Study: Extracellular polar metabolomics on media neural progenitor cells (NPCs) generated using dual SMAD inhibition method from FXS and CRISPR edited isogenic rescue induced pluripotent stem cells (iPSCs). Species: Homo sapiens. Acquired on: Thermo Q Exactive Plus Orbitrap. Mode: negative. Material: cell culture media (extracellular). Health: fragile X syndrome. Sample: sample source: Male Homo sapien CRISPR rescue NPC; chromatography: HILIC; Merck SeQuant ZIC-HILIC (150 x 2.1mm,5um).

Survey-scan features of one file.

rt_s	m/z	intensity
842	165.077	7.1e4
842	177.041	7.0e4
842	218.068	6.9e4
842	170.046	6.8e4
842	217.073	6.6e4
842	170.082	6.3e4
842	153.066	5.9e4
842	176.082	5.7e4
842	197.082	5.6e4
842	189.041	5.6e4
842	93.045	5.5e4
842	118.004	5.5e4
842	212.057	5.4e4
844	133.051	4.1e5
844	158.035	1.3e5
844	132.019	1.1e5
844	119.060	1.0e5
844	156.056	1.0e5
844	169.051	1.0e5
844	183.067	9.7e4
844	205.073	9.6e4
844	212.094	8.4e4
844	203.093	8.1e4
844	142.040	7.9e4
844	199.073	7.8e4
844	155.036	7.7e4
844	211.073	7.1e4
844	185.046	6.9e4
844	109.941	6.8e4
844	232.937	6.6e4
844	115.029	6.2e4
844	190.062	6.1e4
844	182.046	5.4e4
846	294.889	2.4e5
848	172.950	1.3e5
848	364.890	8.9e4
849	212.937	5.6e4
852	220.101	7.0e4
852	232.937	6.2e4
854	78.973	6.4e4
854	154.050	5.5e4
855	94.976	1.6e5
855	485.135	5.7e4
857	133.051	4.3e5
857	177.041	8.8e4
857	203.093	6.7e4
857	153.030	6.6e4
857	234.933	6.0e4
857	287.912	5.8e4
858	91.029	6.1e5
858	147.030	1.1e5
858	76.003	9.2e4
858	126.030	7.4e4
858	118.004	6.3e4
858	79.029	5.9e4
858	163.050	5.8e4
858	72.008	5.7e4
861	155.035	8.4e4
862	170.082	6.3e4
864	286.912	3.4e5
865	133.050	3.2e5
865	137.060	5.5e4
867	138.055	6.1e4
867	172.051	5.4e4
868	172.949	1.3e5
868	162.030	5.6e4
868	152.970	5.5e4
871	94.976	1.6e5
871	150.041	5.6e4
873	133.051	4.1e5
873	95.012	7.7e4
873	176.082	5.9e4
873	153.030	5.8e4
875	94.977	1.5e5
875	94.950	6.4e4
875	132.037	6.2e4
878	133.051	3.7e5
883	133.051	3.7e5
883	74.992	1.9e5
883	94.003	1.9e5
883	172.964	1.3e5
883	142.040	8.4e4
883	155.045	7.7e4
883	153.030	7.5e4
883	84.019	7.5e4
883	123.030	6.2e4
883	94.040	6.0e4
883	178.072	5.7e4
883	115.050	5.7e4
883	141.030	5.5e4
884	98.035	9.6e4
884	162.030	8.4e4
884	132.019	8.3e4
884	137.046	8.0e4
886	212.094	8.8e4
886	74.989	5.7e4
886	176.082	5.7e4
887	91.029	6.5e5
887	104.024	8.9e4
887	213.078	7.2e4
887	199.073	6.2e4
887	218.068	6.1e4
887	141.066	6.0e4
887	228.915	5.9e4
888	172.965	1.2e5
888	190.062	6.5e4
888	170.046	6.1e4
890	122.043	6.7e4
890	117.045	5.9e4
891	172.950	1.3e5
894	133.051	4.0e5
896	151.061	9.0e4
896	172.051	7.1e4
896	217.073	6.1e4
896	192.078	5.9e4
896	132.037	5.9e4
897	94.976	1.5e5
900	133.051	3.9e5
900	188.093	5.8e4
903	168.041	5.9e4
904	133.051	3.9e5
904	94.976	1.5e5
904	172.950	1.3e5
904	177.041	8.4e4
904	141.066	6.2e4
904	126.019	5.6e4
906	288.909	1.5e5
906	209.934	7.5e4
906	76.003	7.4e4
906	155.036	7.2e4
906	167.057	6.6e4
906	158.071	6.6e4
906	185.046	6.2e4
906	217.073	5.8e4
907	165.066	5.8e4
907	106.980	5.5e4
916	133.050	3.5e5
916	115.050	6.2e4
916	172.051	5.9e4
916	104.024	5.7e4
917	91.039	5.6e4
919	94.982	3.3e5
922	196.909	6.2e4
925	172.950	1.2e5
926	133.051	3.8e5
926	94.976	1.5e5
926	155.035	6.8e4
926	180.077	5.6e4
928	146.054	8.1e4
928	169.051	7.4e4
928	213.078	7.2e4
928	151.061	7.1e4
928	212.057	6.0e4
928	178.072	5.9e4
928	97.003	5.9e4
928	123.030	5.5e4
928	176.082	5.4e4
929	111.044	5.7e4
932	170.081	6.8e4
936	165.040	6.2e4
938	133.051	3.4e5
938	199.073	6.2e4
939	172.051	7.6e4
939	467.869	6.0e4
942	95.012	8.2e4
942	76.003	5.9e4
942	640.836	9.3e4
943	133.051	4.6e5
943	94.003	1.4e5
943	151.061	8.6e4
943	98.035	8.0e4
943	158.071	7.5e4
943	94.970	7.1e4
943	137.046	7.0e4
943	190.062	6.7e4
943	141.030	6.5e4
943	141.066	6.5e4
943	220.084	6.0e4
943	167.057	6.0e4
944	622.825	5.8e4
945	213.078	7.7e4
945	84.019	6.1e4
946	96.044	6.1e4
948	544.848	1.3e5
948	172.950	1.1e5
949	133.051	3.8e5
949	170.046	6.0e4
951	172.964	8.6e4
952	562.858	3.4e5
952	466.870	2.4e5
952	114.027	6.1e4
954	133.051	3.4e5
954	98.035	6.5e4
954	218.068	6.1e4
955	151.062	6.8e4
955	118.004	5.9e4
956	133.051	2.9e5
958	107.933	6.1e4
959	94.976	1.4e5
959	95.012	8.6e4
959	152.001	7.7e4
959	94.971	7.2e4
961	563.858	1.1e5
962	133.050	3.6e5
962	172.965	9.4e4
962	97.003	5.8e4
962	123.030	5.7e4
962	274.891	5.4e4
964	564.855	8.9e4
965	172.949	9.7e4
967	135.011	6.1e4
967	170.082	5.7e4
970	133.051	3.7e5
970	185.046	7.3e4
970	155.036	7.2e4
970	170.046	6.5e4
970	123.030	6.2e4
970	168.041	6.2e4
970	192.077	6.0e4
970	189.041	5.9e4
972	118.050	5.9e4
975	158.071	8.3e4
975	180.077	8.1e4
975	220.084	6.4e4
975	137.054	6.3e4
975	122.071	6.1e4
977	165.066	6.5e4
978	154.050	6.2e4
983	172.950	9.4e4
983	143.915	5.8e4
984	94.040	7.3e4
984	182.056	6.7e4
984	123.038	6.0e4
984	163.050	5.9e4
985	152.071	5.7e4
